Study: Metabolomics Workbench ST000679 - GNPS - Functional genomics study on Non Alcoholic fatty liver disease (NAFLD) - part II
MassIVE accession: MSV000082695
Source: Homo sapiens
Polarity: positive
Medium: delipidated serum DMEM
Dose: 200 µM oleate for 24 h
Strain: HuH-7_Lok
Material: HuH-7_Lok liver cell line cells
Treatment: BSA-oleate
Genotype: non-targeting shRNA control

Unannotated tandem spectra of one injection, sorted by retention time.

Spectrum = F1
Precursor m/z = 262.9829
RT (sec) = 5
Mass  Abund
262.983  100
104.992  41
143.057  37
203.074  32
101.010  30
203.107  27
203.036  20
180.978  19
143.045  14
162.003  13
204.934  12
82.997  10
141.999  10
125.023  7

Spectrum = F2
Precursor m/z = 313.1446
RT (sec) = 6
Mass  Abund
149.023  100
91.055  71
313.146  55
205.084  31
296.200  5

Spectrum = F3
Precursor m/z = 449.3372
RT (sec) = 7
Mass  Abund
449.340  100
59.062  32
171.145  9
366.205  7
326.910  4
326.958  4
88.115  3
301.142  3
282.940  2
238.952  2

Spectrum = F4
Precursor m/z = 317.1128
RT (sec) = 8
Mass  Abund
317.112  100
256.963  91
300.153  10
98.973  9
282.244  9
300.263  8
264.235  7
299.176  6
214.949  5
216.949  5
88.112  4
256.998  4
59.062  4
196.916  4

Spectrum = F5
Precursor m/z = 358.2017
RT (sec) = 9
Mass  Abund
341.094  100
256.963  55
358.202  15

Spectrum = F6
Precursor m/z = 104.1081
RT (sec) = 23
Mass  Abund
104.105  100
60.081  46
58.066  31
59.074  3

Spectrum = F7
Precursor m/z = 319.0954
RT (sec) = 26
Mass  Abund
319.098  100
138.938  30
136.940  18
220.941  16
236.915  9
218.944  8
220.901  2
234.917  2
112.897  1
274.907  1
207.013  1

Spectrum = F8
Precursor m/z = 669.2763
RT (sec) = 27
Mass  Abund
425.133  100
669.282  36
156.041  35
552.206  4

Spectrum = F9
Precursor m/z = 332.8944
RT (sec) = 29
Mass  Abund
136.940  100
234.918  80
332.895  29

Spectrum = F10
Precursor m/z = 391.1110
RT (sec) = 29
Mass  Abund
391.109  100
149.024  80
292.875  21
112.894  15
167.034  15
286.912  14
248.943  12
293.074  11
279.153  9
330.944  8
136.943  7
166.947  6
291.071  6
293.165  6

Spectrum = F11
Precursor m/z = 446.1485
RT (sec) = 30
Mass  Abund
446.154  100
59.062  98
429.192  35
60.066  14
119.086  8
387.181  8
60.082  4
133.065  4

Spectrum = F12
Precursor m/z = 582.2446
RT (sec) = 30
Mass  Abund
582.249  100
425.153  3
303.100  2
196.174  2
204.085  2
580.404  2
304.110  1
448.153  1
318.133  1
315.107  1
303.162  1
245.940  1
126.057  1
500.201  1

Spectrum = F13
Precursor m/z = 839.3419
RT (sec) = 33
Mass  Abund
453.167  100
425.137  39
839.341  14

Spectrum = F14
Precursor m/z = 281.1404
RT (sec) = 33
Mass  Abund
151.029  100
150.027  69
135.080  64
149.023  52
107.086  21
263.161  11
207.089  10
129.056  10
147.067  8
69.035  8
206.087  7
207.105  6
91.052  6
85.030  6

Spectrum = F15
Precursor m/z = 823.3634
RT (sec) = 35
Mass  Abund
437.193  100
823.367  38
409.162  32
453.169  10

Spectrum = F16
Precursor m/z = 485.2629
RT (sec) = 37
Mass  Abund
485.265  100
71.062  29
450.364  2
417.211  1
283.177  1
456.226  1

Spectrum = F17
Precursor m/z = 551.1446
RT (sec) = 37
Mass  Abund
453.168  100
551.145  11

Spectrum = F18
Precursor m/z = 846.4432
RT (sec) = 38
Mass  Abund
415.212  100
432.239  51
846.444  23
119.086  12
281.139  9

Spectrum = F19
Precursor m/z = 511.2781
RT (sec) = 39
Mass  Abund
453.169  100
511.281  46
97.076  30
437.196  19

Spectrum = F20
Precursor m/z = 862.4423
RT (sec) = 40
Mass  Abund
415.211  100
432.239  47
862.438  30
431.204  18
297.134  14
448.233  13
119.086  6

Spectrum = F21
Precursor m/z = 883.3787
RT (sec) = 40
Mass  Abund
453.168  100
883.372  28
469.162  26

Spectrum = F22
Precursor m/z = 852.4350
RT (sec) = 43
Mass  Abund
437.194  100
438.198  97

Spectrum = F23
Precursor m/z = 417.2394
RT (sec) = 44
Mass  Abund
119.086  100
120.089  66
121.092  17
135.079  13
136.083  8
283.143  5

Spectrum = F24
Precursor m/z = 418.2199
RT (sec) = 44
Mass  Abund
418.221  100
119.086  36
120.089  32
121.093  10
135.080  4
136.083  3
133.065  3
249.113  2
122.097  2
283.146  2
137.089  2

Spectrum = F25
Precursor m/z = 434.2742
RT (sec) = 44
Mass  Abund
417.218  100
119.086  38
120.089  24
135.080  15
136.083  11
283.144  7
121.092  6
282.141  5
416.214  5
137.086  4

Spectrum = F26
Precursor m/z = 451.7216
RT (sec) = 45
Mass  Abund
410.176  100
434.169  34
434.323  34
416.331  31
434.884  17
416.311  17
398.304  16
351.133  8

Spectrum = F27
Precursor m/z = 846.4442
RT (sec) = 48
Mass  Abund
415.212  100
432.239  30
846.444  18
119.086  9
281.138  6

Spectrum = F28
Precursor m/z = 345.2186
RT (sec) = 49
Mass  Abund
345.215  100
328.081  28
242.206  23
328.199  8
184.209  5
262.979  3
152.062  3
225.012  3
262.994  3
327.125  2
225.170  2
116.049  2
181.019  2
285.153  2

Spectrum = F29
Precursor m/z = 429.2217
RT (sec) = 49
Mass  Abund
313.121  100
369.180  100
119.085  39
133.104  25
257.055  18
59.063  13
133.064  8
285.129  8
309.170  7
295.139  6
286.129  6
135.080  6
285.146  6
314.120  5

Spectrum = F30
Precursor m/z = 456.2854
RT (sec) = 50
Mass  Abund
456.285  100
88.113  42
439.324  9
59.063  5
88.081  3

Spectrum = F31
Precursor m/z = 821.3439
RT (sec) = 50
Mass  Abund
453.169  100
437.192  22
407.186  13
407.141  13

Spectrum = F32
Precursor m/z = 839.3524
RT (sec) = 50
Mass  Abund
453.169  100
425.151  48
839.355  37
455.170  6

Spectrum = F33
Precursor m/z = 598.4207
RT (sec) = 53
Mass  Abund
230.248  100
598.428  87
581.290  11
536.163  9
184.143  7
437.190  6
563.258  5
538.121  5
319.121  5

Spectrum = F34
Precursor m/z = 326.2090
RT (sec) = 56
Mass  Abund
326.212  100
309.227  14
238.150  7
291.229  7
285.164  6
309.203  5
88.113  4
225.013  3
237.149  3
149.132  3
122.024  3
221.124  3
81.072  2
263.203  2

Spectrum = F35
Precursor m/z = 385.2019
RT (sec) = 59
Mass  Abund
133.065  100
251.128  62
235.131  6
368.303  5
233.114  4

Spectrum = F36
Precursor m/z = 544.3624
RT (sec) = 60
Mass  Abund
544.363  100
88.113  16
527.194  14
471.129  6
527.285  2
527.407  2
527.250  2
470.109  2
415.047  2
266.163  1
129.101  1
119.083  1
457.231  1
457.291  1

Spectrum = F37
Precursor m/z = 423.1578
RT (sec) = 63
Mass  Abund
423.159  100
406.169  16
350.099  6
405.256  5
322.233  3
349.100  2
169.028  2
59.062  2
360.177  1
294.039  1
111.098  1
195.122  1

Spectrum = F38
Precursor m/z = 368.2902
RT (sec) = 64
Mass  Abund
368.288  100
330.314  12
277.085  11
274.274  10
351.160  9
238.250  5
193.065  4
102.129  4
88.114  3
333.282  3
91.054  3
332.333  2
276.213  2
240.268  2

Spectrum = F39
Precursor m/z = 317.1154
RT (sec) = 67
Mass  Abund
317.116  100
282.250  25
300.262  11
256.963  6
264.242  5
246.230  3
281.249  2
155.141  1
81.070  1
123.118  1
110.105  1
214.955  1
124.117  1

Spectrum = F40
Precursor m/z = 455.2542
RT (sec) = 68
Mass  Abund
455.257  100
59.063  40
384.341  4
438.346  3
414.278  2
395.156  2

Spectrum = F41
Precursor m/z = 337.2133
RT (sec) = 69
Mass  Abund
337.212  100
59.063  65
279.092  10
133.064  6
159.115  5
187.111  4

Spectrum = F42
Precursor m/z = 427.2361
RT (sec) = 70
Mass  Abund
427.234  100
59.063  19
315.185  6
119.085  4
329.095  4
133.066  2
197.124  2
121.067  2
88.112  1
315.174  1
233.198  1
165.091  1
134.069  1

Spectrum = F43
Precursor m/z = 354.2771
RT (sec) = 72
Mass  Abund
354.281  100
337.284  95
88.112  64
253.150  14
337.200  13
195.121  12
336.280  11
197.128  10
271.950  10
196.126  10
187.104  8
312.194  8
103.075  8
337.224  6

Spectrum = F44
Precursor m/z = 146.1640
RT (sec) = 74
Mass  Abund
146.165  100
72.082  80
112.113  31
129.139  25
84.082  21
58.068  6
75.095  5
104.993  5

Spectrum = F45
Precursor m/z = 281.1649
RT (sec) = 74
Mass  Abund
151.029  100
150.026  89
149.024  63
281.164  32
207.093  16
206.087  7
122.031  5
245.232  4
121.025  4

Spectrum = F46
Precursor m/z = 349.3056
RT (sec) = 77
Mass  Abund
349.307  100
59.062  49
314.274  10
266.099  6
137.073  4
331.291  3
303.180  3
296.909  3
289.158  3
271.180  3
240.235  3
233.115  3
331.948  2
149.022  2

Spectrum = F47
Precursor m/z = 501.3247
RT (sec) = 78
Mass  Abund
122.071  100
380.260  94
59.063  80
126.040  6
103.128  4

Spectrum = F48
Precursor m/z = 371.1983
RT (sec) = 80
Mass  Abund
371.198  100
159.020  11
59.062  10
215.079  9
147.115  5
353.339  4
353.317  4
336.296  3
336.305  2
101.061  2
355.072  2
354.306  2
129.052  2
259.177  1

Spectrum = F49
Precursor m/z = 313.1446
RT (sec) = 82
Mass  Abund
149.021  100
91.054  87
313.148  75
205.086  35
296.248  10
172.164  10
115.053  4
183.102  4
239.068  4

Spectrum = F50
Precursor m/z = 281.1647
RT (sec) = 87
Mass  Abund
151.029  100
150.027  95
149.024  62
281.161  25
207.092  23
206.094  8
122.031  5
123.032  4

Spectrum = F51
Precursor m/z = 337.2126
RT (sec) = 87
Mass  Abund
59.063  100
337.212  72

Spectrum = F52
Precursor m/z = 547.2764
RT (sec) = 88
Mass  Abund
184.073  100
547.277  54
530.381  41
185.077  20
119.085  10
529.348  7
383.135  5
427.152  5
248.211  4
403.236  4
59.064  4

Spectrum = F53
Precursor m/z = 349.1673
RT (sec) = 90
Mass  Abund
349.170  100
267.164  85
289.157  14
308.186  13
266.118  6
205.143  5
331.272  5
314.919  5
71.061  4
137.062  4

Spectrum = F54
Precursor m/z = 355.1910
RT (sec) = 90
Mass  Abund
273.178  100
159.115  40
59.063  23
119.083  21
133.066  15
338.212  15
296.152  14
88.114  14
198.115  14
149.022  12
279.166  11
153.125  10
104.991  8
338.291  6

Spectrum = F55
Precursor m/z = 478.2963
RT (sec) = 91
Mass  Abund
478.294  100
337.269  27
460.281  12
461.179  8
442.373  4
424.375  3
88.111  3
460.363  3
425.352  2
306.266  2
434.149  2
407.335  2
461.269  2
461.283  2

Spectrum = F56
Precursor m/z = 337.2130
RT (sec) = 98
Mass  Abund
59.063  100
337.213  68
277.199  7
254.143  5

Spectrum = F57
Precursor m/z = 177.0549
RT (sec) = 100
Mass  Abund
149.021  100
98.974  38
177.056  37
59.047  19
159.002  13
136.075  12
121.052  11
119.094  11
96.074  10
134.092  8
118.081  8
118.090  8
59.068  5
161.110  4

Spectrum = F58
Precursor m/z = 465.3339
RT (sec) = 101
Mass  Abund
465.332  100
59.062  27
405.178  4
209.066  2
301.137  1
293.180  1
367.193  1

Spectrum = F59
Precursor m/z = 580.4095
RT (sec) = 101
Mass  Abund
522.356  100
184.072  24
580.404  15
302.145  10
302.305  8
301.140  8
504.347  4

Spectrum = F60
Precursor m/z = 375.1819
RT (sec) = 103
Mass  Abund
375.184  100
293.177  81
315.164  18
334.191  9
315.176  7
293.208  4

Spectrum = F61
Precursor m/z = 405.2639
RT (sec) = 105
Mass  Abund
127.112  100
149.022  60
370.268  24
109.101  19
262.091  18
323.259  10
261.143  9
388.253  9
387.233  9
305.202  9
127.132  7
388.191  7
357.193  4

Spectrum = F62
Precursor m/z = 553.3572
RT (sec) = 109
Mass  Abund
553.356  100
432.292  26
122.073  18
88.111  2
412.321  2
126.035  2
301.147  2
536.320  1
493.239  1

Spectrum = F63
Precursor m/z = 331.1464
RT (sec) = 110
Mass  Abund
235.147  100
220.123  72
314.147  14
331.150  11
149.022  9
313.137  8
150.028  7
223.149  6
91.053  6
205.100  6
206.095  5

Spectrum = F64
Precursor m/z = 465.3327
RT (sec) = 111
Mass  Abund
465.331  100
235.148  31
59.062  27
331.143  18
237.163  8
220.131  5
223.149  4
313.139  3
119.085  3
281.106  3
197.072  2
220.117  2
299.116  2
301.143  2

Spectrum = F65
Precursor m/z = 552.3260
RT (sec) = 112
Mass  Abund
552.324  100
88.113  21
411.313  10
476.222  8
535.307  4
367.313  4
237.171  3
273.266  3
494.236  3
492.234  3
149.026  2
331.153  2
313.275  1
534.328  1

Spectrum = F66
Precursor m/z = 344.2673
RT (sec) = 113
Mass  Abund
327.079  100
327.235  11
240.265  8
174.991  7
215.023  6
98.985  6
250.999  5
327.000  5
235.201  5
217.192  4
208.080  4

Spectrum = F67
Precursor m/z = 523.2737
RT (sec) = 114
Mass  Abund
523.272  100
59.063  17
184.073  15
505.348  8
185.077  5
521.652  3
104.106  2
521.602  1
340.296  1
124.995  1
443.316  1
86.097  1
235.148  1

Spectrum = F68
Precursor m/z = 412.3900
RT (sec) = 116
Mass  Abund
412.389  100
59.063  41
354.323  6
395.236  3
352.313  3
69.070  2
143.140  2

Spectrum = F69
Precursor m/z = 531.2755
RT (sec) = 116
Mass  Abund
410.292  100
122.071  74
409.297  23
123.075  22
531.275  12

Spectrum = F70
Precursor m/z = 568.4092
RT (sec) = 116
Mass  Abund
510.355  100
568.409  18
184.073  11
492.346  5

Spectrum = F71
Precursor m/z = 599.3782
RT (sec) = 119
Mass  Abund
599.381  100
470.232  53
526.286  35
219.175  28
319.194  22
163.111  13
364.192  11
512.364  9
531.280  7
346.171  6
308.126  3
532.364  3
217.157  2
582.243  2

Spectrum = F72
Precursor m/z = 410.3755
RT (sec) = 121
Mass  Abund
410.374  100
59.062  25
327.150  3
352.320  2
351.245  2
132.136  2
375.257  1
369.221  1
393.353  1
392.270  1

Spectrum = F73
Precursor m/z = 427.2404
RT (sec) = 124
Mass  Abund
427.244  100
293.180  41
307.196  27
367.218  13
301.141  12
367.246  4
409.303  4
189.017  3
383.181  3
255.117  3
127.112  2
366.063  2
149.020  2
275.159  2

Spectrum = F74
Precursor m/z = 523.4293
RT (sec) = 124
Mass  Abund
523.435  100
184.072  10
59.062  10
185.080  9
463.323  5
463.183  4
463.221  3
450.161  3
125.000  3
195.066  3
393.079  2
59.072  1
58.067  1
102.126  1

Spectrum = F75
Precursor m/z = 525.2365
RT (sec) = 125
Mass  Abund
525.236  100
465.177  31
184.072  12
465.202  9
307.185  9
451.183  8
443.332  7
158.092  3
125.001  3
198.087  3
185.089  2

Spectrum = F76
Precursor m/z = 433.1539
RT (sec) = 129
Mass  Abund
433.155  100
377.091  21
321.030  11
335.179  5
416.215  4
245.000  4
223.053  4
271.208  3
215.141  3
147.115  2
147.021  2
279.117  2
351.246  2
415.216  1

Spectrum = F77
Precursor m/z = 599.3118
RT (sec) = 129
Mass  Abund
599.314  100
531.277  54
119.085  10
69.048  6
582.260  5
411.186  4
133.066  4
539.178  3
111.091  3
470.224  2
470.233  2

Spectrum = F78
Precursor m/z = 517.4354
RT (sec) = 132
Mass  Abund
517.438  100
59.064  18
396.290  7
122.072  7
457.172  3
434.246  2
457.296  2
420.391  2
500.314  2
474.264  2
457.240  2
437.226  2
459.183  1
111.089  1

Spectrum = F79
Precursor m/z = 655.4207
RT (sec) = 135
Mass  Abund
655.420  100
301.212  11
301.144  6
595.508  5
535.461  4
377.267  4
219.174  3
125.107  2
595.473  2
279.216  2
638.310  1
553.459  1
579.517  1
377.196  1

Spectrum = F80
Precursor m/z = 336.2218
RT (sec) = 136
Mass  Abund
295.193  100

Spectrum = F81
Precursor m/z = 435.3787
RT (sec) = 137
Mass  Abund
435.379  100
377.197  23
59.063  17
352.195  15
417.338  10
400.317  8
418.333  7
375.254  7
399.323  4
295.198  4
400.262  4
377.261  4
321.140  3
295.190  3

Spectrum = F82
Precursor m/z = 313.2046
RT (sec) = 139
Mass  Abund
295.196  100
149.023  97
91.054  85
205.087  35
313.208  23
239.067  5
295.312  4

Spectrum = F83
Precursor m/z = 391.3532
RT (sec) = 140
Mass  Abund
149.023  100
391.354  15
167.033  14
279.160  8
59.062  6

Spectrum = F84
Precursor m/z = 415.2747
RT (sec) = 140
Mass  Abund
295.195  100
355.218  24
119.085  14
312.284  7
357.355  5

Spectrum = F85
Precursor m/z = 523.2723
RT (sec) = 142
Mass  Abund
523.272  100
59.062  9
331.147  7
463.242  5
327.210  3
403.175  3
505.358  3
463.317  3
506.346  2
184.077  2
436.345  2
505.344  1
463.268  1
235.140  1

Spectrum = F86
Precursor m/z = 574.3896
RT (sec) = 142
Mass  Abund
279.158  100
574.387  79
149.022  43
205.086  36
184.074  5
296.187  4

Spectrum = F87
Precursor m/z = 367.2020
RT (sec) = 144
Mass  Abund
367.199  100
88.113  99
89.116  36
149.025  5
322.302  5
266.153  4

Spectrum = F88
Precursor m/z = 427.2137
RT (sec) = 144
Mass  Abund
427.213  100
367.205  16
383.185  11
367.276  8
307.231  6
409.335  5
345.223  5
105.032  4
410.262  4
345.204  4
324.338  3
341.138  3
410.360  2
392.338  2

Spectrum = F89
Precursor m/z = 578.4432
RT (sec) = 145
Mass  Abund
300.291  100
533.300  14
301.147  11
282.279  7
517.179  7
321.209  5
270.277  5
532.274  4
520.289  4

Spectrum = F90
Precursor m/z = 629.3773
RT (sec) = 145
Mass  Abund
351.227  100
612.474  24
612.370  12
416.254  10
415.257  10
193.124  9
133.087  6
346.212  5

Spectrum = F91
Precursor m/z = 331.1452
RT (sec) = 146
Mass  Abund
235.148  100
220.124  85
331.148  80
314.152  37
149.020  20
150.028  18
91.053  14
313.333  13
223.149  11
206.098  11
314.273  11
282.255  10
225.065  9
205.108  9
